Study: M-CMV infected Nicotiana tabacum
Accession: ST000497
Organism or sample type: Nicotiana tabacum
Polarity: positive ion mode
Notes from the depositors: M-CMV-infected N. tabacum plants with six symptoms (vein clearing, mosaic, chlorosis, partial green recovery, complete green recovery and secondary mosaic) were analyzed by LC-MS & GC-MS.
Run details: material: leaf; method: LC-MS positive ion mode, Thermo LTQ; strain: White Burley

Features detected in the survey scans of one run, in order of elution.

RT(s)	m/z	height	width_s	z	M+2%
324	890.1	2.2e4	4	-	-
324	353.4	2.0e4	2	-	-
324	860.8	1.6e4	7	-	-
324	744.9	1.4e4	4	1	-
324	851.9	1.4e4	6	-	-
324	743.8	1.2e4	4	-	-
324	625.6	1.1e4	4	-	-
324	897.6	1.1e4	3	1	-
324	602.6	1.0e4	2	1	-
324	880.1	4.6e4	13	-	-
324	403.2	3.1e4	2	-	-
324	722.8	2.6e4	2	-	-
324	419.5	2.6e4	2	-	-
324	233.3	2.3e4	3	-	-
324	425.4	1.8e4	2	-	-
324	914.8	1.8e4	3	-	-
324	908.0	1.8e4	4	-	-
324	977.6	1.6e4	7	-	-
324	995.7	1.5e4	15	-	-
324	404.3	1.4e4	2	-	-
324	740.5	1.4e4	2	-	-
324	646.9	1.3e4	2	-	-
324	739.6	1.3e4	2	-	-
324	731.0	1.1e4	3	-	-
324	964.1	1.1e4	6	-	-
324	845.9	1.1e4	5	-	-
324	987.7	1.0e4	4	-	-
324	900.9	9.4e3	7	-	-
325	321.3	2.3e4	2	-	-
325	541.6	2.1e4	2	-	-
325	231.3	2.1e4	2	-	-
325	683.6	1.4e4	3	-	-
325	409.2	1.4e4	3	-	-
325	179.2	1.2e4	3	-	-
325	396.4	1.0e4	4	-	-
325	999.0	9.9e3	11	-	-
325	810.0	9.6e3	5	-	-
325	715.4	9.0e3	2	-	-
325	766.2	2.2e4	2	-	-
325	465.0	1.6e4	2	-	-
325	215.3	1.6e4	3	-	-
325	632.8	1.4e4	4	-	-
325	630.8	1.4e4	9	-	-
325	742.8	9.1e3	4	-	-
326	935.5	2.7e4	6	-	-
326	949.8	1.4e4	5	-	-
326	518.6	1.3e4	1	-	-
326	462.3	1.2e4	2	-	-
326	612.4	9.8e3	13	-	-
326	992.9	9.8e3	3	-	-
326	976.7	3.4e4	3	-	-
326	870.9	2.6e4	10	-	-
326	945.8	2.1e4	3	-	-
326	856.0	1.5e4	16	-	-
326	996.3	1.0e4	3	-	-
326	610.2	9.5e3	5	-	-
326	345.5	3.8e4	2	-	-
326	300.3	3.3e4	6	-	-
326	927.9	1.2e4	3	-	-
326	413.2	1.0e4	2	-	-
326	762.2	9.9e3	6	1	-
326	259.3	9.0e3	2	-	-
326	620.7	9.0e3	2	-	-
327	647.9	3.4e4	5	-	-
327	605.3	2.0e4	3	-	-
327	999.6	9.9e3	8	-	-
327	798.7	9.2e3	3	-	-
327	844.0	1.9e4	2	-	-
327	348.3	1.6e4	8	-	-
327	823.9	1.6e4	6	-	-
327	297.3	1.5e4	8	-	-
327	751.7	8.9e3	6	1	-
328	871.8	5.1e4	13	-	-
328	591.5	2.4e4	6	1	-
328	956.5	2.0e4	3	1	-
328	814.3	1.7e4	4	-	-
328	703.7	1.4e4	6	-	-
328	946.8	1.1e4	6	-	-
328	839.9	1.1e4	7	-	-
328	944.0	9.4e3	3	-	-
328	768.8	8.8e3	3	-	-
328	696.4	4.1e4	2	1	-
328	390.4	1.7e4	7	-	-
328	728.7	1.0e4	6	-	-
328	333.3	9.7e3	3	-	-
328	997.8	9.7e3	11	-	-
328	731.5	9.3e3	6	-	-
329	315.4	2.6e4	3	-	-
329	627.2	2.3e4	3	-	-
329	729.9	1.9e4	10	-	-
329	979.8	1.5e4	7	-	-
329	652.7	1.3e4	8	-	-
329	321.4	5.4e4	2	-	-
329	576.8	3.8e4	2	1	-
329	233.3	2.9e4	2	-	-
329	626.2	1.7e4	4	-	-
329	231.2	1.4e4	2	-	-
329	338.4	1.4e4	4	-	-
329	298.5	1.3e4	5	-	-
329	717.3	8.7e3	2	-	-
329	560.7	4.1e4	1	-	-
329	232.2	1.4e4	4	-	-
329	615.2	1.3e4	4	-	-
329	885.1	1.3e4	4	-	-
330	859.8	1.8e4	5	-	-
330	615.7	1.7e4	4	1	-
330	397.3	1.7e4	2	-	-
330	319.3	1.5e4	8	-	-
330	804.9	1.5e4	4	-	-
330	705.0	1.4e4	6	-	-
330	813.6	1.2e4	5	-	-
330	122.2	1.2e4	3	-	-
330	619.7	1.0e4	6	-	-
330	643.5	1.0e4	20	-	-
330	920.8	9.7e3	7	-	-
330	749.9	9.4e3	4	-	-
330	775.9	2.2e4	3	1	-
330	777.8	1.5e4	4	-	-
330	642.4	1.4e4	12	-	-
330	624.8	1.4e4	5	-	-
330	684.6	1.2e4	4	-	-
330	825.5	9.1e3	5	-	-
331	707.8	1.1e4	7	-	-
331	793.8	5.3e4	5	-	-
331	318.3	5.2e4	5	-	-
331	958.5	4.5e4	7	1	-
331	384.4	4.3e4	2	-	-
331	867.4	3.6e4	3	1	-
331	640.5	3.2e4	7	-	-
331	317.4	2.5e4	6	-	-
331	884.5	2.2e4	4	-	-
331	980.2	2.0e4	2	-	-
331	860.6	1.9e4	6	-	-
331	915.6	1.9e4	7	-	-
331	866.5	1.8e4	4	-	-
331	651.7	1.7e4	4	-	-
331	600.3	1.6e4	5	-	-
331	583.6	1.6e4	8	-	-
331	639.7	1.4e4	5	-	-
331	845.9	1.4e4	3	1	-
331	663.6	1.3e4	5	-	-
331	679.7	1.3e4	4	-	-
331	943.0	1.2e4	5	-	-
331	816.8	1.2e4	3	-	-
331	285.4	1.2e4	12	-	-
331	595.8	1.1e4	3	1	-
331	228.3	1.1e4	9	-	-
331	780.1	1.1e4	5	-	-
331	552.8	9.6e3	7	-	-
331	407.3	9.6e3	6	-	-
331	627.7	9.4e3	5	-	-
332	852.8	5.3e4	13	1	-
332	928.7	4.3e4	18	-	-
332	874.8	3.5e4	3	1	-
332	918.0	2.7e4	4	1	-
332	890.4	2.1e4	5	-	-
332	601.6	2.0e4	4	1	-
332	122.8	1.8e4	8	-	-
332	723.8	1.7e4	3	-	-
332	696.1	1.7e4	2	-	-
332	691.6	1.7e4	3	1	-
332	838.7	1.6e4	2	-	-
332	646.6	1.5e4	5	-	-
332	926.0	1.5e4	2	-	-
332	810.8	1.5e4	8	-	-
332	678.7	1.4e4	3	-	-
332	782.2	1.4e4	5	-	-
332	962.1	1.4e4	4	-	-
332	307.4	1.4e4	3	-	-
332	653.7	1.4e4	3	-	-
332	735.8	1.4e4	3	-	-
332	686.5	1.3e4	7	-	-
332	745.7	1.1e4	4	-	-
332	590.6	1.1e4	5	-	-
332	778.8	1.0e4	7	-	-
332	791.8	9.7e3	2	-	-
332	323.5	4.6e4	5	-	-
332	423.4	3.4e4	3	-	-
332	955.8	3.0e4	8	-	-
332	326.3	2.6e4	3	-	-
332	445.5	2.3e4	3	-	-
332	328.3	2.1e4	3	-	-
332	722.9	1.7e4	8	-	-
332	724.8	1.6e4	3	1	-
332	868.1	1.6e4	1	-	-
332	812.8	1.4e4	4	-	-
332	463.3	1.3e4	3	-	-
332	546.5	1.3e4	3	-	-
332	826.9	1.3e4	6	-	-
332	844.8	1.2e4	4	-	-
332	642.7	1.1e4	3	-	-
332	661.6	1.1e4	3	-	-
332	714.4	1.0e4	4	-	-
332	719.5	1.0e4	3	-	-
332	618.8	9.3e3	11	-	-
332	990.0	9.0e3	4	-	-
332	893.3	1.7e4	4	-	-
332	847.9	1.4e4	10	-	-
332	327.4	1.3e4	5	-	-
332	718.4	1.3e4	2	-	-
